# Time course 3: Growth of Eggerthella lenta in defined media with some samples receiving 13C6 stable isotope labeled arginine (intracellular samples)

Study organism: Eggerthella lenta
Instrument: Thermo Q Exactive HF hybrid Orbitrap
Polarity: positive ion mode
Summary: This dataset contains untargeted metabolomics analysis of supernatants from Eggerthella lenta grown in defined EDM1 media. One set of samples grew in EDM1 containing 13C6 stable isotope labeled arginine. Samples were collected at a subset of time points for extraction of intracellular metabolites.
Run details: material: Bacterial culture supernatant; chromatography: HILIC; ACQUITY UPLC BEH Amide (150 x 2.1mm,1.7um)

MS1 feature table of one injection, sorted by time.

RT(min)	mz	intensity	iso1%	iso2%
10.39	195.1234	6.7e4	-	-
10.39	200.0743	5.7e4	-	-
10.39	215.0350	4.8e4	-	-
10.40	196.1560	9.4e4	-	-
10.40	215.0774	5.6e4	-	-
10.40	148.1122	4.6e4	-	-
10.40	159.0266	4.4e4	-	-
10.41	252.0452	4.6e4	-	-
10.43	95.0492	5.0e5	-	-
10.43	114.0915	3.8e5	-	-
10.43	86.0601	2.6e5	-	-
10.44	214.0300	3.4e5	-	-
10.44	214.0534	7.9e4	-	-
10.44	78.0422	5.8e4	-	-
10.45	214.1225	1.0e5	-	-
10.46	61.0398	3.1e5	-	-
10.48	158.0361	5.7e4	-	-
10.49	90.0550	6.1e5	-	-
10.49	343.2123	4.4e4	-	-
10.50	95.0492	4.8e5	-	-
10.50	60.0446	4.3e5	4	-
10.50	70.0652	3.0e5	7	-
10.50	74.0601	2.6e5	-	-
10.50	198.1769	2.6e5	-	-
10.50	88.0758	2.3e5	-	-
10.50	214.0566	1.3e5	-	-
10.50	271.9171	6.7e4	-	-
10.50	200.1642	5.6e4	-	-
10.51	196.1835	7.2e4	-	-
10.51	159.0265	5.9e4	-	-
10.51	97.0397	5.8e4	-	-
10.52	106.0499	7.0e4	-	-
10.53	196.1804	1.6e5	-	-
10.53	196.1531	6.1e4	-	-
10.53	220.8917	4.8e4	-	-
10.53	204.9185	4.6e4	-	-
10.54	167.0129	4.7e5	-	-
10.54	214.0336	3.7e5	-	-
10.54	214.1505	2.1e5	-	-
10.54	140.9966	8.4e4	-	-
10.55	252.0454	5.2e4	-	-
10.57	214.0526	7.2e4	-	-
10.57	177.9579	6.6e4	-	-
10.58	86.0601	2.8e5	-	-
10.58	216.0735	6.9e4	-	-
10.58	214.2037	6.2e4	-	-
10.59	119.0855	6.8e4	-	-
10.60	90.0551	6.2e5	-	-
10.60	70.0652	2.6e5	-	-
10.60	197.1679	9.1e4	-	-
10.60	158.0211	6.6e4	-	-
10.60	214.3115	4.2e4	-	-
10.61	213.2070	7.7e4	-	-
10.61	215.0772	5.5e4	-	-
10.61	115.1231	4.1e4	-	-
10.62	120.0656	4.0e5	7	-
10.63	198.1769	2.4e5	-	-
10.63	143.9969	2.4e5	-	-
10.63	78.0421	6.2e4	-	-
10.64	158.0193	7.1e4	-	-
10.64	195.1231	5.1e4	-	-
10.65	234.9563	4.4e4	-	-
10.67	230.8902	4.2e4	-	-
10.67	95.0492	5.6e5	-	-
10.67	61.0399	3.9e5	-	-
10.67	70.0652	3.0e5	-	-
10.67	105.0448	2.5e5	-	-
10.67	84.0809	1.5e5	-	-
10.68	60.0446	4.9e5	-	-
10.68	196.1657	4.0e5	-	-
10.68	198.1814	1.6e5	-	-
10.68	216.0805	1.4e5	-	-
10.68	215.0806	1.4e5	-	-
10.68	107.0703	1.1e5	-	-
10.68	106.0497	8.0e4	-	-
10.68	119.0855	6.2e4	-	-
10.68	126.9897	5.2e4	-	-
10.68	98.9614	4.4e4	-	-
10.69	196.1792	1.6e5	-	-
10.69	196.1834	7.4e4	-	-
10.72	214.1122	2.7e5	-	-
10.73	198.1962	6.5e4	-	-
10.73	371.3163	4.4e4	-	-
10.74	152.9473	5.1e4	-	-
10.75	90.0551	6.1e5	-	-
10.75	70.0653	3.2e5	-	-
10.75	86.0601	3.0e5	-	-
10.75	74.0601	2.8e5	-	-
10.75	93.0739	1.2e5	-	-
10.76	196.1206	5.5e4	-	-
10.76	213.9683	5.2e4	-	-
10.77	197.1679	7.8e4	-	-
10.77	214.1384	6.5e4	-	-
10.77	214.2037	6.3e4	-	-
10.78	128.0707	1.6e5	-	-
10.78	139.9634	1.1e5	-	-
10.78	196.1561	9.8e4	-	-
10.78	119.0856	7.6e4	-	-
10.78	195.1229	5.7e4	-	-
10.78	132.1079	5.1e4	-	-
10.80	214.0705	4.7e5	10	-
10.80	196.1524	7.9e4	-	-
10.81	231.1109	1.8e5	-	-
10.81	106.0500	5.8e4	-	-
10.82	90.0551	5.0e5	-	-
10.82	214.9773	9.0e4	-	-
10.82	196.1836	6.5e4	-	-
10.82	196.2213	5.7e4	-	-
10.86	61.0399	4.1e5	-	-
10.86	214.1090	3.8e5	-	-
10.86	105.9539	5.9e4	-	-
10.86	196.1877	4.4e4	-	-
10.87	106.0498	5.5e4	-	-
10.88	86.0601	3.3e5	-	-
10.88	158.0241	1.7e5	-	-
10.88	198.1814	1.6e5	-	-
10.88	298.8780	4.8e4	-	-
10.89	90.0551	7.0e5	-	-
10.89	214.0521	1.0e5	-	-
10.89	145.9857	5.9e4	-	-
10.89	200.0742	5.8e4	-	-
10.89	214.3124	4.8e4	-	-
10.91	214.0672	3.4e5	-	-
10.91	214.0430	5.5e4	-	-
10.91	123.9644	4.6e4	-	-
10.92	214.0562	9.4e4	-	-
10.92	119.0857	7.4e4	-	-
10.92	158.0194	7.1e4	-	-
10.93	146.9805	4.8e5	-	-
10.93	74.0601	2.7e5	-	-
10.93	84.0809	1.6e5	-	-
10.93	103.9557	1.4e5	-	-
10.93	121.9663	1.0e5	-	-
10.93	196.1182	5.1e4	-	-
10.93	195.1227	4.3e4	-	-
10.93	562.8460	4.1e4	-	-
10.94	60.0446	4.6e5	-	-
10.94	61.0399	4.4e5	-	-
10.94	206.0668	4.3e4	-	-
10.95	196.1789	1.9e5	-	-
10.95	198.1950	6.5e4	-	-
10.96	196.1790	1.5e5	-	-
10.97	84.9598	6.1e5	-	-
10.98	95.0492	6.5e5	-	-
10.98	90.0551	5.9e5	4	-
10.98	86.0601	3.8e5	-	-
10.98	214.1489	3.6e5	-	-
10.98	70.0653	3.1e5	-	-
10.98	74.0601	2.5e5	-	-
10.98	159.0267	6.3e4	-	-
10.98	78.0422	5.7e4	-	-
10.99	60.0446	4.8e5	-	-
10.99	214.9718	2.1e5	-	-
10.99	213.2131	1.9e5	-	-
10.99	106.0500	7.3e4	-	-
10.99	214.2112	6.9e4	-	-
10.99	193.1428	4.2e4	-	-
10.99	215.0356	4.2e4	-	-
11.00	84.9598	6.0e5	-	-
11.00	61.0399	3.6e5	-	-
11.00	105.0448	2.4e5	-	-
11.00	231.1303	6.9e4	-	-
11.01	215.1051	1.3e5	-	-
11.01	214.1364	5.0e4	-	-
11.02	214.1123	2.9e5	-	-
11.02	198.1770	2.7e5	-	-
11.02	158.0348	6.3e4	-	-
11.03	196.1524	8.7e4	-	-
11.03	197.1680	7.5e4	-	-
11.03	78.0422	6.6e4	-	-
11.04	95.0492	5.8e5	-	-
11.05	74.0601	3.4e5	-	-
11.05	70.0653	3.0e5	-	-
11.05	231.1109	1.7e5	-	-
11.05	87.0999	1.4e5	-	-
11.05	195.1232	5.1e4	-	-
11.05	132.1078	5.0e4	-	-
11.06	214.1464	4.0e5	12	-
11.06	120.1035	3.8e5	-	-
11.06	86.0601	3.3e5	7	-
11.06	198.1952	7.0e4	-	-
11.06	214.0500	6.1e4	-	-
11.06	196.2204	6.0e4	-	-
11.07	88.0758	2.2e5	-	-
11.07	119.0856	6.1e4	-	-
11.07	213.9752	5.5e4	-	-
11.07	228.2316	4.4e4	-	-
11.08	61.0399	4.0e5	-	-
11.08	158.0213	6.4e4	-	-
11.11	214.1089	3.2e5	-	-
11.12	196.1561	7.8e4	-	-
11.12	215.0774	5.5e4	-	-
11.13	214.0605	1.0e5	-	-
11.14	60.0446	4.6e5	-	-
11.14	196.1657	3.5e5	-	-
11.14	86.0601	3.3e5	-	-
11.14	84.0809	1.7e5	-	-
11.14	159.0267	6.4e4	-	-
11.14	196.1207	5.9e4	-	-
11.14	173.1284	5.2e4	-	-
